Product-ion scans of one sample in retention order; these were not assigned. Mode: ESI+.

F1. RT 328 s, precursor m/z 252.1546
Big peaks: m/z 252.1570
Mid-size peaks: m/z 237.9989	236.9377	228.9162	211.0409	194.9494	193.9947	191.9957	158.9271	125.0241

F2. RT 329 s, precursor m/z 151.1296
Big peaks: m/z 135.1033	134.0961
Mid-size peaks: m/z 151.1293	136.1062	120.0801
Small peaks: m/z 138.0864	135.0727	133.0925	127.0933	118.0650

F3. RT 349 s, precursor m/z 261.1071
Big peaks: m/z 261.1100
Mid-size peaks: m/z 259.1202	238.9455	220.0162	219.0077	217.0711	212.0657	210.0360	160.0299	157.0454

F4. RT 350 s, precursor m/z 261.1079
Big peaks: m/z 261.1100
Mid-size peaks: m/z 244.9666	240.8444	210.9456	197.1565	191.0703	185.9225	162.9256	134.9364	131.0592

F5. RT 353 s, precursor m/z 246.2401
Big peaks: m/z 246.2417
Mid-size peaks: m/z 244.2881	218.9547	207.1387	202.9948	196.9246	189.1330	180.1339	162.1162	159.0144

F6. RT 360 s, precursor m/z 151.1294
Big peaks: m/z 135.1037	134.0957
Mid-size peaks: m/z 151.1296	136.1070	120.0795
Small peaks: m/z 132.0022	122.0952	121.0821	110.9728	94.0638

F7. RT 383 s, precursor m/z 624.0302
Big peaks: m/z 622.0296
Mid-size peaks: m/z 558.0126	540.0037	477.9868	475.9963	393.9672	331.9531
Small peaks: m/z 415.9681	413.9772	351.9561

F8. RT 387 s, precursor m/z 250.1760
Big peaks: m/z 250.1752
Mid-size peaks: m/z 248.1447	246.0237	229.9834	213.9362	194.9995	194.0391	149.0620	122.9742	121.0331

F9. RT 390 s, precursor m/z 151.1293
Big peaks: m/z 135.1039	134.0945
Mid-size peaks: m/z 151.1317	136.1063	120.0796
Small peaks: m/z 134.1346	128.0216	109.0781	107.0723	106.0650

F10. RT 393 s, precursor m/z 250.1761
Big peaks: m/z 250.1759
Mid-size peaks: m/z 204.9654	193.9808	191.9764	184.9468	178.0776	167.9194	145.0214	130.9976	117.0680

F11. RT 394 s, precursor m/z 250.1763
Big peaks: m/z 250.1759
Mid-size peaks: m/z 233.1147	226.9601	226.0107	212.9389	209.1456	194.1000	154.9350	153.0851	137.1198

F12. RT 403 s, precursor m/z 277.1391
Big peaks: m/z 277.1417	201.0487
Mid-size peaks: m/z 235.0941	219.0578	216.9215	216.0723	202.0488	198.9518	191.0372	178.1440

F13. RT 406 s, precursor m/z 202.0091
Big peaks: m/z 176.9799	158.9699	140.9602	115.9595	114.9523	101.9495	96.9367
Mid-size peaks: m/z 142.9520	128.9508	119.9613

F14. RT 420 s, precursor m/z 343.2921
Big peaks: m/z 240.2305
Mid-size peaks: m/z 343.2879	341.2101	255.9648	251.9622	242.2487	241.2377	203.0090	175.0313	168.8984

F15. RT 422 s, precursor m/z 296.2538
Big peaks: m/z 296.2556
Mid-size peaks: m/z 274.0040	261.9406	257.2477	247.9472	239.1670	238.9793	220.0604	158.9317	152.0011

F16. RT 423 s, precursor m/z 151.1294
Big peaks: m/z 151.1288	135.1042	134.0954	120.0801
Mid-size peaks: m/z 136.1067	132.0009	107.0725	106.0623
Small peaks: m/z 120.0597	87.1216

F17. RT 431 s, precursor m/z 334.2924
Big peaks: m/z 334.2951
Mid-size peaks: m/z 318.2168	286.2785	259.2004	246.9643	242.2486	224.9678	188.9661	125.1332	119.0814

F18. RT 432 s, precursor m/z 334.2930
Big peaks: m/z 334.2951
Mid-size peaks: m/z 294.9808	294.9398	286.2768	275.2013	254.9596	235.8974	219.9425	197.9678	97.9907

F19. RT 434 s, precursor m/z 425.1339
Big peaks: m/z 425.1384
Mid-size peaks: m/z 397.1109	377.2772	377.1419	364.2408	351.0494	347.9390	276.0373	257.9876	240.9002

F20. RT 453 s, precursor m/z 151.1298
Big peaks: m/z 135.1039	134.0950
Mid-size peaks: m/z 151.1302	136.1060	120.0814
Small peaks: m/z 149.1195	122.0577	110.9736	108.0792	91.0550

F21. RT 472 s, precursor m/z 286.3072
Big peaks: m/z 268.0996	262.9287	242.1928	223.9569	220.9706	217.0007	215.1051	202.9494	195.9928	191.9792

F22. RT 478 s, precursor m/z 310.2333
Big peaks: m/z 310.2343
Mid-size peaks: m/z 286.0864	271.9883	263.0467	259.1235	176.9586	150.0616	149.1293	146.9958	132.9869

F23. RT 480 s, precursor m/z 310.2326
Big peaks: m/z 310.2350
Mid-size peaks: m/z 245.1067	242.0565	237.1093	227.1100	222.8978	195.0550	151.1484	141.0630	125.0219

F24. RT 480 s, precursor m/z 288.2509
Big peaks: m/z 288.2504	227.2016	106.0849
Mid-size peaks: m/z 274.1587	271.1677	259.9345	245.0974	185.0334	168.9371	161.0511

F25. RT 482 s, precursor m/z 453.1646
Big peaks: m/z 453.1647
Mid-size peaks: m/z 447.4321	383.8264	382.4006	368.4381	351.8213	342.2488	276.9073	258.0033	246.9110

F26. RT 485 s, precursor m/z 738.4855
Big peaks: m/z 438.1941	437.1932
Mid-size peaks: m/z 644.0087
Small peaks: m/z 653.6633	646.2706	590.4554	482.3998	439.1968	438.9941	385.0051

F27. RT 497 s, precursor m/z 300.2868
Big peaks: m/z 300.2903	283.2827	282.2793
Mid-size peaks: m/z 257.2495	254.9819	227.1552	180.0324	178.9206	178.1707	156.0892

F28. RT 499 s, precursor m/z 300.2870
Big peaks: m/z 300.2892	282.2784
Mid-size peaks: m/z 284.2877	283.2826	158.9566	100.0763
Small peaks: m/z 280.0726	183.1137	179.0697	118.0866

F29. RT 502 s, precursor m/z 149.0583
Big peaks: m/z 135.1039	134.0958
Mid-size peaks: m/z 149.0592	136.1081	132.0023	120.0789	105.0339
Small peaks: m/z 108.0805	107.0744	106.0357

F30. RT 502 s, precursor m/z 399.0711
Big peaks: m/z 399.0742	149.0599	105.0314
Mid-size peaks: m/z 383.9940	375.3618	337.1002	329.2055	267.0500	197.0123	179.0039

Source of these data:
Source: Fusobacterium periodonticum
Acquired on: maXis
Material: biofilm extract
Title: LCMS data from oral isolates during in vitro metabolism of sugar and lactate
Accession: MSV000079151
